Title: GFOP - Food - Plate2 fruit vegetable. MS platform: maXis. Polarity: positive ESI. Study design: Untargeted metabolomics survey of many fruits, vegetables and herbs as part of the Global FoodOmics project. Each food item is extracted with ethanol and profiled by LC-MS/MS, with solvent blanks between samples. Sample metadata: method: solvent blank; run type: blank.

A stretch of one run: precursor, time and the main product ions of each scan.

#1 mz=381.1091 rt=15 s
155.0284 60
161.0280 35
164.0317 30
170.0342 51
177.0051 20
182.0312 31
189.0058 22
191.0380 142
200.0439 362
203.0521 999
204.0553 58
209.0485 31

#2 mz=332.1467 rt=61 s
105.0331 351
106.0374 42
149.0593 999
150.0644 119

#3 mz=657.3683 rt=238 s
657.3658 999

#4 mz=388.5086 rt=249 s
105.0369 41
178.1211 124
205.1309 999
206.1360 169
215.0213 66

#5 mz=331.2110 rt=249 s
105.0334 185
149.0589 999
150.0624 120
171.0132 52
329.1937 72
331.2114 561

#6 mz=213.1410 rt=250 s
105.0330 45
111.0371 133
113.0151 221
127.0311 46
129.0476 999
130.0464 72
131.0268 105
131.0504 53
145.0429 430
177.0869 74
179.0986 135
195.1313 255
213.1404 216

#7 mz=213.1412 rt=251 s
95.0067 42
111.0370 132
113.0163 261
127.0334 60
129.0476 999
130.0498 112
131.0274 132
145.0424 295
146.0430 27
179.0991 73
195.0982 38
195.1303 90
197.1102 37
213.1413 140

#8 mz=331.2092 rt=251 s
105.0336 257
149.0591 999
150.0630 112
171.0110 48
215.0231 32
329.2039 34
331.2091 735

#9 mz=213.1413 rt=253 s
95.0065 67
111.0369 150
113.0158 285
127.0317 44
129.0473 999
130.0484 86
131.0269 148
145.0423 308
146.0430 31
177.0834 30
179.0996 54
195.0951 30
195.1311 94
213.1402 97

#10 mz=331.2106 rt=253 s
105.0328 240
149.0597 999
150.0630 96
171.0138 45
329.1852 48
331.2086 531

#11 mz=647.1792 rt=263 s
149.0612 24
333.0618 773
334.0643 196
335.0610 73
337.1047 999
338.1071 117
339.1096 20
385.0513 23
644.0121 29

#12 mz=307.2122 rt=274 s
121.0126 80
137.0081 244
138.9856 49
139.0219 83
153.0027 378
154.0010 54
155.0187 369
156.0187 83
157.0001 51
171.0136 999
172.0115 65
173.0067 66
223.1190 150

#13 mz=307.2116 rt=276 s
121.0126 164
137.0075 280
153.0031 444
154.9939 45
155.0194 480
171.0127 999
172.0136 146
173.0068 71
223.1162 115

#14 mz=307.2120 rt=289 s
121.0128 199
137.0079 345
138.0092 31
139.0234 77
153.0034 342
154.0061 40
155.0185 441
156.0191 46
156.9944 60
171.0137 999
172.0149 125
173.0126 86
223.1159 105
239.1128 97

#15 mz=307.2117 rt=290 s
121.0120 124
137.0083 248
138.0052 53
139.0232 56
153.0029 356
154.0043 50
155.0188 427
156.0215 55
156.9986 49
171.0132 999
172.0163 107
173.0165 39
223.1205 36
239.1103 35

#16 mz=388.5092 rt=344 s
121.0627 268
177.1273 999
197.0076 312
208.1011 359

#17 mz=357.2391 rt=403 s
105.0328 84
137.0105 47
155.0203 60
163.0728 82
171.0133 82
255.1322 53
256.1370 34
271.1290 186
272.1330 62
339.2292 999
340.2302 346
341.2149 166
342.2151 48
357.2366 177

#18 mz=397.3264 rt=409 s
115.9615 94
133.9689 66
321.3254 51
379.3136 999
380.3165 332
381.3088 113
397.3253 180

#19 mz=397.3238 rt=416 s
133.9638 56
296.2949 601
297.3049 58
321.3261 43
379.3139 999
380.3169 349
381.3177 97
397.3268 62

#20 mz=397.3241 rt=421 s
115.9585 55
133.9706 43
149.0604 68
160.9938 37
215.0182 37
296.2966 43
321.3268 66
379.3155 999
380.3182 340
381.3138 80
397.3266 165

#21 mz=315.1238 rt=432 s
105.0332 279
106.0401 39
149.0582 999
150.0639 129

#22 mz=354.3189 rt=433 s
61.0128 655
106.0858 768
117.0729 514
131.0872 480
145.0994 570
338.3420 999

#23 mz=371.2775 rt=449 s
223.9686 47
283.2632 536
284.2662 169
371.2740 999

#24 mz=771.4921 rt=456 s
239.0977 23
771.4865 999

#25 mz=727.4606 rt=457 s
310.2365 32
398.2529 31
701.9658 26
727.4617 999

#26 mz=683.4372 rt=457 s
337.1014 83
338.1049 44
353.2901 70
365.1361 42
366.1420 36
367.1505 25
683.4350 999

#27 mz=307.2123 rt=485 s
118.9996 33
121.0123 192
137.0074 395
139.0209 56
153.0038 346
153.9977 65
155.0192 482
156.9986 77
171.0133 999
172.0121 97
173.0150 72
221.0982 36
223.1189 106
239.1130 49

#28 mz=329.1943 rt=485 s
105.0330 159
121.0144 231
137.0087 473
139.0211 86
149.0607 431
153.0027 433
155.0180 517
156.9966 85
171.0141 999
172.0145 167
189.0242 73
215.0266 75
223.1159 167
239.1114 92

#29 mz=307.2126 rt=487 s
121.0130 149
137.0079 367
138.0080 50
139.0231 65
153.0036 416
154.0051 61
155.0190 390
156.0196 53
156.9988 45
171.0137 999
172.0142 114
173.0114 75
223.1176 93
239.1128 69

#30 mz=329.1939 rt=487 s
121.0136 178
137.0080 264
138.0050 40
139.0237 54
149.0594 164
153.0036 370
154.0004 47
155.0188 382
156.9987 63
171.0141 999
172.0142 91
173.0110 45
223.1180 93
239.1134 84
